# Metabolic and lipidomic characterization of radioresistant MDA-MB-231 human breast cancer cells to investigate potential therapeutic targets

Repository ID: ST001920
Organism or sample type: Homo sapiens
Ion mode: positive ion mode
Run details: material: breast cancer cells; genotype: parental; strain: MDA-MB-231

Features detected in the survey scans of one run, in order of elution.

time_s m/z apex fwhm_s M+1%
1 578.3 3.0e4 1 -
1 1043.7 1.8e4 4 74
1 774.7 2.3e4 1 -
1 683.9 2.0e4 2 -
1 1055.6 1.7e4 1 -
2 734.1 2.0e4 2 -
2 721.0 1.9e4 2 -
2 721.7 1.8e4 3 -
2 685.8 1.8e4 7 -
2 704.5 2.7e4 2 -
2 607.9 2.1e4 3 -
2 685.1 2.1e4 2 -
2 1034.8 2.6e4 7 -
2 762.9 1.9e4 1 73
2 679.7 1.8e4 1 -
2 719.4 1.8e4 5 -
2 562.6 2.1e4 1 -
2 564.3 3.1e4 6 -
2 897.4 1.8e4 1 -
2 784.6 3.6e4 4 -
2 720.2 3.2e4 3 -
2 684.0 2.5e4 5 -
2 614.8 2.2e4 3 -
2 811.7 1.7e4 2 -
2 829.2 1.7e4 3 -
2 773.6 1.8e4 2 -
2 790.8 1.8e4 1 -
2 1168.4 2.3e4 3 -
2 832.1 2.2e4 2 -
2 735.5 2.0e4 8 -
3 718.8 2.0e4 2 -
3 1039.5 2.0e4 2 -
3 987.4 1.9e4 3 -
3 706.7 1.8e4 1 -
3 1038.3 1.7e4 3 -
3 1035.6 2.6e4 2 -
3 747.5 2.5e4 8 -
3 1042.2 1.8e4 3 -
3 680.3 1.8e4 4 -
3 823.1 1.8e4 2 -
3 783.0 1.8e4 2 -
3 943.9 1.7e4 5 -
3 1057.2 1.7e4 3 -
3 610.9 3.5e4 6 -
3 1131.8 1.8e4 1 -
3 959.9 1.7e4 4 -
3 642.3 1.7e4 3 -
3 798.7 2.2e4 4 -
3 616.7 2.0e4 6 -
3 809.7 1.9e4 3 -
3 762.6 3.0e4 4 -
3 562.7 2.8e4 1 -
3 756.6 2.4e4 2 -
3 824.5 2.0e4 3 -
3 1008.5 1.8e4 3 -
3 832.7 2.7e4 5 -
3 614.1 2.1e4 3 -
3 797.3 2.0e4 9 -
3 806.5 1.8e4 3 -
3 768.5 2.9e4 5 59
3 687.9 2.0e4 1 -
3 766.2 1.8e4 3 -
4 895.0 3.2e4 3 -
4 762.2 3.1e4 1 -
4 758.0 3.0e4 2 -
4 1008.6 2.2e4 5 -
4 686.0 2.1e4 1 -
4 824.3 2.0e4 8 -
4 846.8 1.8e4 2 -
4 744.6 2.2e4 3 -
4 944.2 1.8e4 5 -
4 576.4 2.3e4 4 -
4 598.4 2.0e4 2 -
4 1029.8 1.8e4 2 74
4 630.9 1.8e4 4 -
4 843.0 1.7e4 3 -
4 805.2 2.7e4 2 -
4 687.1 2.1e4 8 -
4 793.3 2.0e4 2 -
4 612.8 1.9e4 5 -
4 821.6 1.9e4 5 -
4 704.3 2.6e4 9 -
4 703.4 2.4e4 4 -
4 783.5 2.3e4 5 -
4 799.2 2.0e4 7 -
4 1071.8 1.9e4 7 -
4 680.0 1.7e4 3 -
4 1032.4 1.7e4 2 -
4 592.4 2.6e4 5 -
4 774.6 2.2e4 6 -
4 750.4 2.1e4 4 -
4 797.2 1.9e4 1 -
4 763.3 1.8e4 4 -
4 537.2 2.0e4 2 -
4 1038.8 1.8e4 1 -
4 828.5 1.8e4 3 -
5 684.1 2.8e4 10 -
5 826.3 2.2e4 5 -
5 824.6 2.0e4 4 -
5 1168.5 2.0e4 2 -
5 775.8 2.0e4 1 -
5 851.2 1.9e4 2 -
5 894.7 1.8e4 3 -
5 625.5 1.8e4 5 -
5 578.1 3.3e4 10 -
5 685.1 2.3e4 5 -
5 671.0 2.1e4 3 -
5 593.5 2.5e4 5 -
5 831.7 2.3e4 7 -
5 600.3 1.9e4 6 -
5 896.9 1.9e4 2 75
5 841.2 1.8e4 3 -
5 625.1 1.7e4 2 -
5 565.3 1.7e4 4 -
5 609.8 2.6e4 7 -
5 850.5 2.1e4 2 -
5 686.1 2.1e4 3 -
5 677.1 1.8e4 2 -
5 733.8 3.7e4 2 -
5 578.7 3.6e4 12 -
5 704.4 2.3e4 13 -
5 600.7 1.7e4 6 -
5 789.3 3.2e4 1 -
5 895.2 2.6e4 5 -
5 795.6 2.0e4 2 -
5 611.4 1.9e4 1 -
5 1007.4 1.8e4 2 -
5 1041.6 1.7e4 6 -
5 805.2 3.1e4 7 -
5 703.5 2.3e4 3 -
5 688.0 2.1e4 9 -
5 893.7 2.0e4 1 -
5 822.1 1.9e4 6 -
5 480.6 1.8e4 3 -
5 594.1 3.1e4 8 -
5 985.3 2.7e4 10 -
5 782.7 2.7e4 1 -
5 772.7 2.2e4 7 -
5 812.5 2.1e4 6 -
5 822.5 2.0e4 6 -
5 793.4 1.8e4 10 -
5 747.2 1.8e4 3 -
6 616.2 2.4e4 1 -
6 842.9 2.4e4 3 -
6 703.8 2.4e4 4 -
6 735.0 2.3e4 2 -
6 836.6 2.1e4 4 72
6 792.5 2.1e4 4 -
6 747.7 2.1e4 4 -
6 592.9 3.0e4 5 -
6 687.2 2.6e4 1 -
6 617.2 2.3e4 2 -
6 613.0 2.3e4 14 54
6 616.9 2.2e4 4 -
6 677.0 2.2e4 4 -
6 575.9 2.2e4 6 -
6 614.9 2.1e4 3 -
6 614.6 2.1e4 6 -
6 834.6 1.9e4 3 -
6 1071.3 1.9e4 3 -
6 596.7 1.9e4 2 -
6 1055.8 1.8e4 4 81
6 613.4 1.8e4 1 -
6 676.3 1.7e4 4 -
6 598.6 2.2e4 5 -
6 595.7 2.1e4 6 -
6 1043.6 1.9e4 4 -
6 627.5 1.8e4 6 -
6 640.9 1.8e4 4 -
6 790.5 2.7e4 6 43
6 606.8 2.0e4 6 -
6 1041.2 1.9e4 3 -
6 812.0 1.7e4 3 -
6 806.4 2.4e4 7 -
6 706.5 2.3e4 5 -
6 1033.9 2.0e4 6 -
6 608.0 1.8e4 3 -
6 759.8 2.8e4 1 -
6 759.3 2.7e4 1 -
6 532.0 2.3e4 1 -
6 830.7 1.9e4 5 -
6 594.9 3.5e4 6 -
6 707.5 2.2e4 6 -
6 794.4 1.9e4 7 -
7 817.0 3.5e4 12 -
7 733.3 2.8e4 2 -
7 748.5 2.4e4 3 -
7 1037.1 2.3e4 4 -
7 772.7 2.2e4 1 -
7 623.5 1.8e4 3 -
7 832.8 2.5e4 17 -
7 596.9 2.0e4 2 -
7 1168.1 2.0e4 3 -
7 686.0 1.9e4 5 -
7 624.8 1.9e4 5 -
7 672.3 1.7e4 2 -
7 1168.4 3.2e4 2 -
7 576.2 2.3e4 4 -
7 773.6 1.8e4 3 -
7 1026.8 1.8e4 2 -
7 785.2 3.6e4 4 -
7 1014.4 2.9e4 3 -
7 719.5 2.6e4 3 -
7 719.3 2.0e4 1 -
7 731.9 1.8e4 1 -
7 820.4 3.5e4 5 69
7 810.5 3.0e4 3 -
7 592.9 2.4e4 0 -
7 537.1 2.3e4 10 -
7 806.1 2.0e4 5 -
7 680.0 1.8e4 6 -
7 734.5 3.6e4 4 -
7 816.5 2.6e4 9 -
7 594.1 2.5e4 8 -
7 1035.7 2.5e4 7 -
7 1033.5 2.2e4 1 89
7 595.4 2.2e4 1 -
7 685.3 2.2e4 6 -
7 772.9 1.9e4 1 -
7 806.7 1.8e4 2 -
7 782.6 3.3e4 4 -
7 1013.9 3.2e4 4 51
7 1035.5 2.1e4 2 -
7 792.3 1.9e4 4 -
7 813.5 1.9e4 5 -
7 762.7 3.0e4 3 53
8 896.1 2.3e4 3 -
8 825.2 1.9e4 7 -
8 783.5 3.1e4 6 -
8 718.5 2.7e4 4 -
8 718.5 2.6e4 8 -
8 1168.4 2.5e4 17 -
8 508.6 2.3e4 1 -
8 504.6 1.7e4 8 -
8 590.7 1.7e4 1 -
8 593.3 1.9e4 1 -
8 796.2 2.8e4 5 -
8 706.7 2.1e4 1 -
8 577.5 2.0e4 3 -
8 1041.8 1.9e4 6 -
8 1038.3 1.7e4 4 -
8 744.5 1.8e4 6 -
8 642.8 1.7e4 3 -
8 785.9 3.6e4 1 -
8 816.4 2.4e4 9 -
8 774.6 2.2e4 5 75
8 813.7 1.9e4 6 -
8 820.0 3.5e4 5 -
8 578.3 3.2e4 4 -
8 1087.1 1.9e4 3 -
8 686.9 1.8e4 6 -
8 1009.7 3.6e4 9 -
8 1014.6 3.0e4 3 -
8 703.4 2.6e4 5 -
8 1059.7 2.0e4 3 -
8 567.0 1.9e4 5 -
8 631.0 1.8e4 6 -
9 768.5 2.8e4 5 -
9 508.7 2.7e4 3 -
9 608.1 2.1e4 2 -
9 584.9 2.0e4 4 -
9 583.2 1.8e4 1 -
9 840.5 1.7e4 3 -
9 532.1 3.1e4 6 -
9 721.3 2.3e4 5 66
9 814.6 2.3e4 4 -
9 1038.7 2.0e4 6 -
9 795.8 2.1e4 6 -
9 769.5 1.9e4 6 -
9 1027.1 1.8e4 2 -
9 599.1 1.8e4 2 -
9 721.3 2.2e4 7 69
9 600.6 2.1e4 12 -
9 685.0 2.0e4 5 -
9 671.2 1.8e4 8 -
9 766.4 1.8e4 2 -
9 734.9 2.7e4 2 -
9 823.5 2.1e4 5 -
9 815.7 1.9e4 4 -
9 522.5 1.8e4 8 -
9 789.6 3.1e4 1 -
9 706.5 2.8e4 8 61
9 822.5 2.1e4 3 -
9 592.3 2.1e4 5 -
9 1168.2 2.0e4 7 89
9 944.0 1.8e4 7 -
9 684.3 2.2e4 4 -
9 692.6 2.1e4 4 -
9 600.6 2.0e4 4 -
9 1155.4 1.8e4 2 57
10 610.8 3.2e4 8 -
10 832.9 2.4e4 18 -
10 707.5 2.0e4 6 -
10 813.7 2.0e4 4 -
10 815.9 1.9e4 4 -
10 832.9 2.3e4 31 -
10 774.4 2.2e4 3 -
10 612.7 1.9e4 6 -
10 735.6 1.9e4 4 -
10 799.6 1.9e4 5 -
10 811.3 1.8e4 6 -
10 815.8 1.7e4 1 -
10 744.6 1.7e4 2 -
10 733.5 3.3e4 5 -
10 795.6 2.5e4 3 -
10 579.7 2.2e4 11 -
10 1020.0 1.9e4 4 -
10 1070.1 1.7e4 3 -
10 768.4 2.5e4 3 73
10 593.6 2.5e4 4 -
10 775.2 2.3e4 8 -
10 897.0 2.1e4 6 -
10 1072.0 2.0e4 13 -
10 580.3 2.0e4 3 -
10 1015.1 1.9e4 5 66
10 806.5 1.9e4 3 -
10 1169.3 2.7e4 4 53
10 825.2 2.1e4 10 -
10 611.8 2.1e4 4 -
10 794.9 1.8e4 2 -
10 783.1 2.3e4 2 -
10 805.5 2.4e4 2 -
10 832.6 2.3e4 5 -
10 834.7 1.8e4 2 -
10 687.0 1.8e4 3 -
10 822.1 1.8e4 3 -
11 799.8 2.4e4 10 -
11 703.5 2.3e4 6 -
11 597.2 2.1e4 4 -
11 670.8 2.0e4 12 -
11 911.9 1.8e4 2 -
11 610.2 3.3e4 6 -
11 805.1 3.0e4 6 -
11 576.7 3.0e4 7 -
11 1037.0 2.7e4 7 -
11 1040.4 2.0e4 7 -
11 776.7 1.9e4 9 -
11 1039.0 1.9e4 7 -
11 611.6 1.8e4 0 -
11 1032.2 1.8e4 2 -
11 800.3 3.0e4 1 -
11 785.6 2.9e4 1 -
11 792.6 2.0e4 15 -
11 1060.6 1.8e4 2 -
11 1036.2 2.5e4 3 -
11 686.0 2.5e4 2 -
11 615.0 2.4e4 9 -
11 832.0 2.2e4 7 -
11 986.6 2.1e4 3 -
11 718.2 1.9e4 2 -
11 670.4 1.9e4 4 -
11 676.2 1.9e4 3 -
11 776.7 1.8e4 3 -
11 626.7 1.8e4 3 -
11 1009.0 3.1e4 2 -
11 616.6 2.2e4 10 -
11 1037.8 2.1e4 10 -
11 592.5 2.4e4 6 -
11 831.4 2.0e4 2 -
11 612.4 1.9e4 12 -
11 680.2 1.9e4 3 -
11 1008.4 1.7e4 4 -
11 735.2 1.7e4 1 -
11 630.7 1.7e4 3 -
11 824.5 2.1e4 6 78
11 825.9 2.0e4 4 -
12 782.4 3.3e4 2 -
12 1013.8 3.1e4 3 -
12 564.4 2.6e4 2 -
12 798.7 2.5e4 8 -
12 747.5 2.4e4 3 -
12 895.2 2.3e4 2 -
12 840.5 1.8e4 4 -
12 835.7 1.7e4 8 -
12 608.9 3.1e4 12 -
12 585.2 3.1e4 12 -
12 504.6 1.9e4 2 -
12 772.5 1.9e4 9 -
12 1043.7 1.8e4 3 -
12 1033.9 1.8e4 5 -
12 775.3 1.8e4 2 -
12 624.9 1.8e4 11 -
12 687.5 1.8e4 2 -
12 776.3 1.7e4 12 -
12 532.2 3.1e4 7 -
12 820.6 2.7e4 4 -
12 685.1 2.1e4 4 -
12 834.6 2.0e4 9 -
12 1039.4 1.9e4 5 -
12 769.2 1.8e4 2 -
12 822.8 2.3e4 19 -
12 1037.9 2.2e4 1 -
12 811.7 2.1e4 6 -
12 800.3 3.6e4 3 -
12 1014.7 1.9e4 3 -
12 784.0 1.9e4 1 -
12 1056.0 1.9e4 5 -
12 777.2 1.9e4 7 77
12 599.0 1.8e4 6 -
12 623.4 1.7e4 2 -
